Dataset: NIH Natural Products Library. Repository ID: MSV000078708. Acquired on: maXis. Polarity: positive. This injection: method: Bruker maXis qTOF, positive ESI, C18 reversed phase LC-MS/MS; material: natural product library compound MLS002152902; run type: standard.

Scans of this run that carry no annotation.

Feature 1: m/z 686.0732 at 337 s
185.989/21 192.077/31 244.995/23 311.138/21 343.130/25 417.769/23 420.215/100 421.228/34
439.099/27 573.928/22 614.116/23 620.034/21 658.199/21 680.743/20

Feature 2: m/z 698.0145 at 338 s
134.998/37 226.972/55 234.917/38 241.088/100 242.087/68 269.076/97 269.240/53 304.764/40
324.198/42 343.127/41 401.995/38 420.215/40 421.206/52 437.192/42

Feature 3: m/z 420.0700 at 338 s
165.080/42 171.042/40 172.122/41 213.058/36 219.158/38 263.978/49 308.063/51 323.092/42
328.019/36 336.063/37 337.114/44 350.078/40 355.982/40 365.108/100

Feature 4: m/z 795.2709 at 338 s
135.007/100 240.956/86 250.175/69 322.881/69 360.937/76 420.219/75 421.034/92 432.907/75
463.064/92 519.484/84 522.214/71 528.569/75 663.238/75 732.670/73

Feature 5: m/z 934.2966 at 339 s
208.136/21 211.009/14 343.123/17 343.149/19 357.177/16 370.165/18 388.871/16 402.186/18
420.209/100 421.218/42 489.065/15 562.749/18 636.787/16 699.239/18

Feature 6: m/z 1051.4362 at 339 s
217.197/8 271.036/7 310.110/8 414.951/9 421.214/8 460.869/7 536.943/9 537.393/100
538.318/7 538.401/23 539.404/20 540.383/8 785.963/7 944.061/7

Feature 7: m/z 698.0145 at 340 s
120.082/21 151.840/5 213.090/5 241.087/100 242.088/12 247.729/4 269.080/88 270.081/8
313.154/9 314.157/4 333.198/4 338.101/22 339.105/4 386.106/6

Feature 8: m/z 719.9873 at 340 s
291.069/15 309.071/21 378.091/27 380.092/28 408.087/22 426.096/55 427.109/31 428.094/24
525.163/16 527.161/31 565.104/15 573.165/100 574.168/25 575.168/20

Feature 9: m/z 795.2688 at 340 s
289.262/78 312.131/88 343.139/88 391.853/88 431.179/78 538.399/82 538.435/80 539.396/86
540.163/86 554.565/80 595.158/100 710.166/82 715.911/94 742.904/100

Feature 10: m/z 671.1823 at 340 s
135.003/51 143.073/61 148.033/65 158.098/61 176.151/58 188.068/65 216.901/54 231.108/100
257.075/58 258.901/53 343.123/62 370.039/70 437.195/69 516.210/58

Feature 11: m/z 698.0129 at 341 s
120.081/23 150.934/3 163.079/4 166.088/7 213.092/8 241.084/100 242.089/23 269.082/61
270.083/18 288.934/5 296.034/4 313.150/9 338.098/24 339.101/5

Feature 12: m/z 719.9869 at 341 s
115.097/25 291.055/29 309.076/41 335.986/25 380.095/36 381.086/23 426.094/78 427.102/24
428.102/27 527.167/56 528.173/27 573.165/100 574.167/54 575.171/31

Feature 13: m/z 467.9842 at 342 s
160.126/19 194.943/18 231.102/23 241.087/43 242.085/18 252.131/20 305.227/20 306.204/27
309.066/100 334.107/21 378.068/20 378.095/17 426.097/40 447.257/21

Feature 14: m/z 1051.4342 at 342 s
161.001/9 226.951/9 232.023/9 243.941/13 369.208/8 387.464/9 415.085/10 526.343/10
537.393/100 537.456/25 538.392/48 539.398/39 540.403/11 636.773/11

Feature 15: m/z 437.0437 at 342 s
98.985/38 107.085/39 130.088/100 155.087/36 173.060/48 182.090/60 206.958/41 241.095/45
303.119/49 304.118/50 329.134/74 337.116/41 351.159/46 369.155/44

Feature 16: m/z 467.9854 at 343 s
129.956/38 158.025/29 189.039/25 241.089/25 268.890/27 277.012/34 308.095/29 309.085/23
348.891/25 379.104/38 426.092/100 428.087/30 447.277/32 451.272/38

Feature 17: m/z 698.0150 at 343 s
120.083/37 121.085/32 128.953/32 133.979/34 158.967/36 166.089/30 232.936/44 241.083/100
263.009/31 269.079/84 292.915/31 338.098/31 411.124/37 519.221/34

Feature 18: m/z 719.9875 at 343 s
135.009/44 234.981/47 285.022/47 285.079/49 291.055/43 309.074/100 355.873/43 360.098/48
387.052/49 426.129/44 439.224/79 478.946/45 629.845/53 648.705/53

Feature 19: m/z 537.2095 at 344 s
107.089/73 128.926/69 150.965/69 156.951/76 158.930/85 217.012/64 261.102/63 332.816/61
344.891/83 366.986/66 371.154/71 377.883/78 475.793/81 523.789/100

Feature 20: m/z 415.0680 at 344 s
105.068/44 105.090/22 120.082/19 133.064/100 134.069/26 151.965/26 191.053/30 227.074/32
239.975/25 242.088/27 269.079/21 274.889/27 356.185/29 373.358/19

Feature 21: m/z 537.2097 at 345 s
101.978/66 105.982/100 134.989/79 205.016/92 212.152/85 301.172/77 341.121/66 343.138/64
343.839/66 366.899/74 371.211/79 414.465/68 472.275/81 481.170/66

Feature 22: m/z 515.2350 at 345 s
104.997/48 115.020/53 127.835/38 133.026/37 143.016/100 144.024/43 161.024/39 184.127/40
234.159/35 250.178/32 280.928/33 289.157/35 344.138/32 412.074/33

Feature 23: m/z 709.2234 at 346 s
135.010/92 269.080/69 288.951/65 426.849/100 447.231/100 465.878/71 469.063/81 537.386/77
541.172/100 556.831/75 565.151/71 579.109/67 630.395/71 666.795/92

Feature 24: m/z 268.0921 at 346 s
98.985/100 99.094/4 107.902/4 146.914/11 149.006/14 161.113/15 165.075/11 182.061/13
193.936/10 219.070/12 223.124/14 224.139/9 247.028/8 252.087/13

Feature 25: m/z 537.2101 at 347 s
101.063/49 129.970/54 134.072/51 175.109/45 217.103/46 235.000/56 249.093/60 275.065/44
283.127/72 289.154/44 369.213/100 373.220/45 400.859/44 450.014/43

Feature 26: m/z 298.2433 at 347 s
115.016/52 118.918/79 137.094/73 144.959/68 153.024/75 158.191/67 158.935/100 176.116/49
177.029/51 215.853/65 221.999/71 222.049/56 257.098/68 274.992/75

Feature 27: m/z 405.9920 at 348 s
241.074/11 242.084/89 243.086/11 277.051/100 278.055/24 279.050/44 280.052/5 295.062/66
296.066/14 297.061/15 298.062/4 304.067/5 305.051/10 323.059/7

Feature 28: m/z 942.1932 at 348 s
220.243/3 343.949/3 361.724/3 369.208/3 427.503/2 428.112/100 429.113/34 429.165/3
430.108/31 431.111/11 432.127/2 537.392/23 538.393/13 539.396/3

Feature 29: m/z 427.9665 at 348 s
143.089/87 161.069/98 213.098/87 218.113/77 218.893/87 244.090/100 311.278/79 315.185/87
344.019/100 362.277/83 369.132/87 388.138/64 389.166/87 426.187/57

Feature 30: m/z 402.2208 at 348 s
136.126/6 224.180/6 238.906/6 241.076/13 242.083/68 242.154/5 277.053/100 283.263/49
284.268/7 295.061/76 295.134/5 296.294/5 305.042/7 323.057/19

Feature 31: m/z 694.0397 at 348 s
241.089/11 282.173/12 309.767/12 327.720/16 332.958/12 357.151/13 377.167/12 428.112/100
429.119/49 430.113/27 446.129/14 467.864/12 494.702/17 551.096/15

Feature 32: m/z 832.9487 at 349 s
158.962/3 181.969/3 205.089/3 217.179/3 320.999/3 410.810/4 426.240/4 428.110/100
429.114/28 429.391/3 430.109/28 431.116/12 462.991/3 537.397/4

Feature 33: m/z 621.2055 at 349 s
128.957/100 129.915/70 135.076/72 240.956/84 242.965/62 368.226/78 395.845/78 409.149/73
411.135/80 428.100/83 430.157/70 468.063/78 537.423/66 619.375/75

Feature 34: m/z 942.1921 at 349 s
411.080/2 428.112/100 429.114/21 430.111/32 431.108/11 537.393/21 538.392/9 539.386/6

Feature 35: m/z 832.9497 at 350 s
175.127/4 265.896/4 312.720/6 319.375/4 356.681/4 367.135/4 380.821/5 428.112/100
429.116/36 429.328/5 430.110/38 430.163/5 431.107/6 432.128/5

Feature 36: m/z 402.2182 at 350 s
184.110/8 216.256/8 232.262/7 241.077/12 242.084/100 276.046/8 276.907/8 277.053/87
283.262/47 284.266/14 295.061/81 304.062/8 305.051/15 323.061/21

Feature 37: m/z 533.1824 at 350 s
105.005/77 178.058/61 271.055/56 315.747/67 321.053/50 328.849/53 337.992/76 348.757/61
369.186/40 369.212/80 391.821/53 428.108/100 490.056/43 513.099/47

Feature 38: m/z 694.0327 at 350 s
221.264/32 291.205/39 331.884/34 356.862/44 370.843/35 395.897/33 428.111/100 429.116/39
430.109/41 430.122/57 434.818/32 478.180/34 623.081/32 677.771/35

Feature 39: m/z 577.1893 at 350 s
121.101/85 150.018/74 173.077/98 186.949/69 207.049/100 227.062/74 243.956/69 249.103/83
265.997/80 270.083/83 288.913/69 409.129/72 428.108/80 519.239/72

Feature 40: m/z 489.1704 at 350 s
157.093/81 223.052/70 231.069/79 236.993/88 266.023/72 269.723/74 355.314/82 363.138/100
387.135/82 389.842/88 417.155/72 419.191/70 437.174/79 483.684/88

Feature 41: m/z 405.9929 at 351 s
122.833/6 241.936/78 242.941/24 243.734/6 276.885/100 277.885/15 278.882/25 294.884/67
295.885/16 296.881/29 297.878/6 306.859/6 322.859/22 324.861/6

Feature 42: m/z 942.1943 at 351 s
109.034/7 134.925/8 282.725/6 336.863/7 360.677/7 416.744/8 427.849/26 428.860/11
429.850/17 471.776/100 472.773/19 473.774/20 525.426/8 538.067/6

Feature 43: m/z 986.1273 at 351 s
107.901/4 240.937/6 317.797/4 434.861/3 471.693/4 471.776/100 472.778/27 473.773/77
474.773/32 475.774/5 513.788/3 537.065/44 538.069/24 539.063/5

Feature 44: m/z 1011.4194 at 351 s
109.908/8 180.828/7 471.772/8 472.781/9 496.758/8 530.657/9 537.068/100 538.070/39
539.061/14 558.560/9 606.691/9 673.652/8 716.887/7 831.569/8

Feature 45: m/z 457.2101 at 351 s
107.021/48 109.033/55 119.017/48 135.037/94 147.025/43 149.040/51 159.023/50 173.025/46
241.936/59 242.937/64 243.943/100 324.809/46 341.805/100 342.810/79

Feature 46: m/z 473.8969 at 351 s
130.909/38 176.916/28 180.978/31 243.870/25 252.936/28 258.843/39 259.830/27 283.019/28
290.845/28 348.951/37 368.925/30 422.912/34 457.781/25 471.780/100

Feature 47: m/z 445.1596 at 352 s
241.936/100 242.945/15 259.721/15 277.861/15 281.969/14 294.682/13 320.808/94 337.809/14
338.800/85 366.789/16 397.039/18 415.206/12 416.898/15 438.929/14

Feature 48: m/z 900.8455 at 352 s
241.790/3 449.535/100 450.535/26 451.530/100 452.531/23 453.531/2

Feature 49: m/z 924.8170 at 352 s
471.490/73 472.490/25 473.485/100 474.486/28 475.490/4 920.890/7

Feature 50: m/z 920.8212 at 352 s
471.489/100 472.491/24 473.484/82 474.485/13

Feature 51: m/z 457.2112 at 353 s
94.971/30 104.940/18 106.954/17 144.925/21 158.926/18 172.921/17 174.936/16 188.932/22
226.903/17 241.790/37 242.792/100 243.793/85 244.796/22 453.536/18

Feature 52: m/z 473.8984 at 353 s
134.950/26 169.874/23 203.034/20 268.796/20 348.096/19 350.699/22 390.464/23 408.376/27
408.701/17 411.005/33 467.305/18 470.691/23 471.487/100 472.311/22

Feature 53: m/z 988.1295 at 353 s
356.714/4 399.382/4 470.238/4 471.486/100 471.949/4 472.490/35 473.482/96 474.244/4
474.485/39 475.495/8 536.742/50 537.741/20 538.737/15 693.301/4

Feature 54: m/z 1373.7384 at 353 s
471.488/93 472.490/31 473.485/100 474.486/26 475.485/3

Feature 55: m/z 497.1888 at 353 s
104.906/79 108.903/92 119.938/94 158.922/69 176.949/85 200.917/94 226.897/69 302.876/98
304.675/79 311.813/71 380.394/71 401.682/100 478.974/83 487.434/81

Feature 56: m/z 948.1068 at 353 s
108.966/9 148.953/9 160.191/9 451.506/12 452.538/10 471.490/100 472.487/49 473.484/70
474.490/23 475.486/9 500.684/10 507.436/10 510.106/10 780.886/10

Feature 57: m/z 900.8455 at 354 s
241.788/4 449.535/100 450.536/23 451.530/95 452.530/20 453.533/2

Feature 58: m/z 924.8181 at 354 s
471.489/84 472.491/26 473.485/100 474.485/24 475.488/3 920.886/6 921.891/2

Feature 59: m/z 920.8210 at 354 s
471.490/100 472.489/26 473.484/83 474.487/14

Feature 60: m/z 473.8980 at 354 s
140.882/16 207.815/16 251.260/27 256.754/26 260.724/21 291.870/17 302.191/19 350.702/12
368.704/19 381.714/20 407.684/14 437.396/15 448.388/19 471.488/100
